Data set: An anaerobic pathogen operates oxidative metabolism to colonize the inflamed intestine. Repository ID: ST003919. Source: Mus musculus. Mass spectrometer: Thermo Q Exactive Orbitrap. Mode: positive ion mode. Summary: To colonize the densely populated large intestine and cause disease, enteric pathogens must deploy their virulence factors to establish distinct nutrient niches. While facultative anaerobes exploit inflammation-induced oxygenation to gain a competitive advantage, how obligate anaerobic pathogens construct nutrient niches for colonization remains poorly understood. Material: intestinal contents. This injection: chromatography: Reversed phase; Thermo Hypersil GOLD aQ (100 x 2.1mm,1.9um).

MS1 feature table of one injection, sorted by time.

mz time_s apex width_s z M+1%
653.3567 695 2.5e6 3 1 2
544.4649 695 2.0e6 4 3 71
544.2984 695 1.7e6 3 3 126
816.1931 695 1.3e6 3 2 53
653.7577 695 8.6e5 3 - -
652.9556 695 1.5e6 3 1 28
413.2576 696 1.7e6 3 2 46
825.5077 696 2.3e6 4 1 42
118.0861 697 2.2e6 3 - -
85.0845 699 8.7e5 10 - -
615.2781 699 4.8e6 5 1 31
498.2882 699 3.6e6 4 1 30
596.2558 699 1.8e6 4 1 28
480.2777 699 1.1e6 5 - -
83.0608 700 1.5e6 18 - -
523.1158 700 5.6e6 3 3 49
522.9487 700 3.0e6 3 3 143
784.6709 700 2.7e6 3 - -
933.2320 700 2.2e6 3 - -
533.3254 700 2.2e6 6 1 34
627.5372 700 6.2e6 3 1 7
932.9816 700 2.3e6 2 2 73
933.7332 700 1.1e6 3 - -
627.7377 701 5.6e6 3 - -
628.1387 701 1.8e6 3 - -
784.1695 701 5.0e6 3 1 16
784.4202 701 4.8e6 3 - -
627.3366 701 4.3e6 3 1 20
627.9382 701 3.5e6 3 - -
618.2375 701 2.0e6 7 - -
783.9188 701 3.0e6 3 1 48
932.7308 701 1.2e6 3 - -
74.0964 701 1.0e6 6 - -
118.0861 704 2.3e6 2 - -
599.3193 704 2.3e6 3 1 5
599.1188 704 1.5e6 3 1 16
309.0869 704 1.3e6 4 1 17
748.8970 704 1.2e6 3 2 54
599.5199 705 2.2e6 3 - -
599.7204 705 1.2e6 3 - -
748.6464 705 8.7e5 3 2 126
118.0862 705 2.3e6 2 - -
716.3757 705 8.8e5 3 3 105
74.0964 706 9.3e5 4 - -
74.0964 706 9.8e5 8 - -
362.2172 708 1.0e6 3 1 18
118.0862 709 2.2e6 1 - -
945.5051 710 1.2e6 3 1 54
118.0862 711 2.2e6 2 - -
533.3256 714 6.2e6 3 1 29
516.2991 714 4.7e6 3 1 30
480.2779 714 1.5e6 3 1 27
716.6228 715 3.5e6 2 2 118
574.1013 715 2.8e6 2 - -
573.7004 715 5.8e6 3 1 4
716.8734 715 5.3e6 2 2 44
573.9009 715 5.1e6 2 1 1
573.4999 715 4.0e6 3 1 12
955.1609 715 1.6e6 2 3 151
574.3018 715 1.3e6 2 - -
74.0964 715 1.0e6 2 - -
74.0964 718 1.0e6 3 - -
776.9174 719 1.6e6 3 2 145
622.5377 719 1.4e6 3 - -
518.2810 719 8.5e5 3 3 129
621.9363 719 4.9e6 3 1 5
622.1367 719 4.4e6 3 1 1
621.7357 719 2.8e6 3 1 20
777.1682 719 2.6e6 3 2 56
622.3372 719 2.5e6 3 - -
518.4483 719 1.6e6 2 - -
529.2944 719 2.2e6 3 1 29
83.0609 720 1.6e6 18 - -
74.0964 720 1.2e6 2 - -
118.0862 721 2.3e6 3 - -
635.8116 722 7.9e6 2 2 103
847.4125 722 5.4e6 2 3 139
118.0862 723 2.3e6 1 - -
83.0609 723 1.3e6 4 - -
480.2779 724 5.0e6 3 1 27
533.3256 724 9.3e6 3 1 30
516.2991 724 3.7e6 3 1 29
118.0861 724 2.2e6 2 - -
538.2809 724 1.0e6 3 1 27
650.7054 725 2.2e6 2 3 99
596.5177 726 9.2e6 3 1 1
596.1168 726 6.6e6 3 1 17
744.8938 726 6.5e6 2 2 134
596.9187 726 2.8e6 2 - -
992.8558 726 2.2e6 2 3 184
596.7182 726 5.1e6 3 - -
83.0609 726 1.4e6 1 - -
587.2865 727 1.6e6 3 1 42
118.0861 728 2.5e6 3 - -
83.0609 729 1.6e6 3 - -
462.2672 729 1.3e6 3 1 30
538.2809 729 3.2e6 5 1 29
1048.6172 729 8.3e5 3 1 65
589.3021 730 5.5e6 2 1 37
74.0964 730 1.1e6 5 - -
